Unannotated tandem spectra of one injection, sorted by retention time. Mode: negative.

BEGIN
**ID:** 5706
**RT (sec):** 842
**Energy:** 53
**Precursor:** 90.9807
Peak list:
55.7416,"787"
76.8784,"841"
78.9451,"999"
END

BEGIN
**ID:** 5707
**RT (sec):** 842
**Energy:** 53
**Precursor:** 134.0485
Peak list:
69.4646,"185"
71.7268,"192"
82.7033,"192"
92.0261,"235"
107.0378,"325"
115.4854,"210"
134.0487,"999"
END

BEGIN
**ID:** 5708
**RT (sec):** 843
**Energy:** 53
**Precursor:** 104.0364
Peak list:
72.0092,"999"
74.0249,"895"
88.4486,"558"
104.0363,"945"
END

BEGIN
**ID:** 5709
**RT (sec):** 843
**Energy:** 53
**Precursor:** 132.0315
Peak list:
55.5082,"733"
55.8159,"695"
63.4663,"878"
67.7319,"699"
67.7865,"813"
83.4871,"756"
91.9892,"999"
END

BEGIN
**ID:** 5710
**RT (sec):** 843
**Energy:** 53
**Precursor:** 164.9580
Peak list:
75.1195,"202"
78.9594,"999"
93.3678,"204"
154.9204,"202"
END

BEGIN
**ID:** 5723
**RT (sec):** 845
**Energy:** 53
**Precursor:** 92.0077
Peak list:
52.8454,"999"
54.0416,"708"
64.3620,"848"
84.3829,"829"
87.7295,"861"
END

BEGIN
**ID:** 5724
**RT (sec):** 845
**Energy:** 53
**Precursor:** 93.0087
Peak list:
50.7293,"511"
53.3280,"591"
60.6511,"514"
65.0147,"999"
65.0293,"522"
70.8442,"600"
END

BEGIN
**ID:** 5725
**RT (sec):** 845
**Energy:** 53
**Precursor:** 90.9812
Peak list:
74.9915,"999"
85.4669,"883"
END

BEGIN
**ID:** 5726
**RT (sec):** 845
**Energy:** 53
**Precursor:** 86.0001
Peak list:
58.5797,"299"
59.7702,"291"
60.2570,"289"
61.2073,"240"
62.4484,"277"
86.0002,"999"
END

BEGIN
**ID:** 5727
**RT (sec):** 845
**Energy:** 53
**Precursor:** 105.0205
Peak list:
50.7639,"171"
53.6347,"160"
53.7960,"156"
54.4911,"168"
54.5247,"170"
59.0138,"999"
63.8503,"187"
90.3996,"191"
91.9898,"205"
105.0200,"304"
END

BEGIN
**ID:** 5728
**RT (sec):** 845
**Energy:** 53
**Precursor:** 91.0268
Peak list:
55.7341,"706"
63.6604,"799"
70.5992,"809"
72.3007,"799"
80.2099,"999"
END

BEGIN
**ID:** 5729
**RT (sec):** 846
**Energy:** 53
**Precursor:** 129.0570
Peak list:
57.8235,"326"
78.2909,"337"
84.9438,"999"
91.9898,"571"
98.3333,"420"
END

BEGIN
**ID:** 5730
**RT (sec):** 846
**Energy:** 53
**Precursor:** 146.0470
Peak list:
50.0584,"499"
61.9884,"999"
77.9068,"655"
87.1244,"736"
END

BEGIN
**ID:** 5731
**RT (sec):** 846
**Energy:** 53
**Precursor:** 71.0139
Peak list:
53.0032,"175"
71.0139,"999"
END

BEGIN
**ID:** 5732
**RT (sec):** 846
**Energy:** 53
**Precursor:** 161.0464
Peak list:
50.5719,"574"
58.9642,"632"
91.9887,"999"
129.2937,"728"
131.4141,"664"
132.1995,"706"
END

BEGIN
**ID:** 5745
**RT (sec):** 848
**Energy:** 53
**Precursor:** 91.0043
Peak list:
51.1451,"919"
53.9047,"886"
66.5420,"999"
71.2265,"915"
74.5841,"898"
END

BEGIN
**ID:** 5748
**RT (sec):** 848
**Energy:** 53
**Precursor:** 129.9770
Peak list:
57.8903,"45"
61.9883,"999"
72.9952,"49"
88.0412,"56"
END

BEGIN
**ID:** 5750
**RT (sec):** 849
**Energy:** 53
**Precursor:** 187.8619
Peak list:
61.9884,"999"
141.8695,"558"
159.8806,"326"
178.0399,"123"
END

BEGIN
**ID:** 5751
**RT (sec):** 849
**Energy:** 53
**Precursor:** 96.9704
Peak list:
78.9594,"999"
79.9579,"114"
96.9709,"85"
END

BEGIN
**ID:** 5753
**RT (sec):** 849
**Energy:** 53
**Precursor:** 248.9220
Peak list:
65.9092,"353"
70.9897,"327"
84.0568,"360"
91.9904,"626"
99.9267,"999"
END

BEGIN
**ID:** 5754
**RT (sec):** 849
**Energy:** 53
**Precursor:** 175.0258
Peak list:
58.0100,"527"
66.0986,"644"
81.4894,"658"
91.9923,"999"
110.4081,"820"
END

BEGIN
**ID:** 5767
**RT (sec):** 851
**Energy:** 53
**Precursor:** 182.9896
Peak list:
68.9959,"999"
112.9870,"232"
END

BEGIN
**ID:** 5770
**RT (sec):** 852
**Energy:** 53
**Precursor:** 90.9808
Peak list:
84.8223,"999"
END

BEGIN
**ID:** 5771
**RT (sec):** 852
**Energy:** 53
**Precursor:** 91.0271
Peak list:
76.6784,"999"
END

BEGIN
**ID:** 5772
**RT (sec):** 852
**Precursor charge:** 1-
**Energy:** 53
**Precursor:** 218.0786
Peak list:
53.5603,"534"
61.9884,"999"
73.0410,"909"
77.5548,"467"
81.3781,"528"
113.4132,"489"
140.2631,"670"
END

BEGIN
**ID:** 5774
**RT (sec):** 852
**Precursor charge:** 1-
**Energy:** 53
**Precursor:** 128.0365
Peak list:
50.7385,"256"
52.1253,"315"
57.8661,"320"
63.6700,"290"
65.9274,"328"
76.5728,"345"
84.9441,"999"
105.6464,"345"
END

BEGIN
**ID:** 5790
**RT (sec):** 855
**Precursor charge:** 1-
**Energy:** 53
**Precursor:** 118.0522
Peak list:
59.5487,"541"
72.0093,"999"
75.1969,"607"
78.9881,"536"
80.1855,"607"
111.7991,"610"
END

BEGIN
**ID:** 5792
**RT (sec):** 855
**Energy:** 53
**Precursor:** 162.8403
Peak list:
58.9321,"299"
61.9881,"440"
137.0755,"282"
149.8622,"359"
162.8409,"999"
END

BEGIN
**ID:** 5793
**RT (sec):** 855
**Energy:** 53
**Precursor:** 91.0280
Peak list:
55.5257,"938"
72.2717,"783"
73.2372,"886"
74.1094,"853"
89.2983,"999"
END

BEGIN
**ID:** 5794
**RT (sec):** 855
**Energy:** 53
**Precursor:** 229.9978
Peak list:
62.0865,"100"
68.9959,"999"
69.9995,"362"
76.0731,"111"
91.9914,"269"
112.9871,"163"
113.9905,"133"
172.9187,"125"
195.0893,"100"
END

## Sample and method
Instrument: Thermo Q Exactive Orbitrap
Run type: pooled QC
Run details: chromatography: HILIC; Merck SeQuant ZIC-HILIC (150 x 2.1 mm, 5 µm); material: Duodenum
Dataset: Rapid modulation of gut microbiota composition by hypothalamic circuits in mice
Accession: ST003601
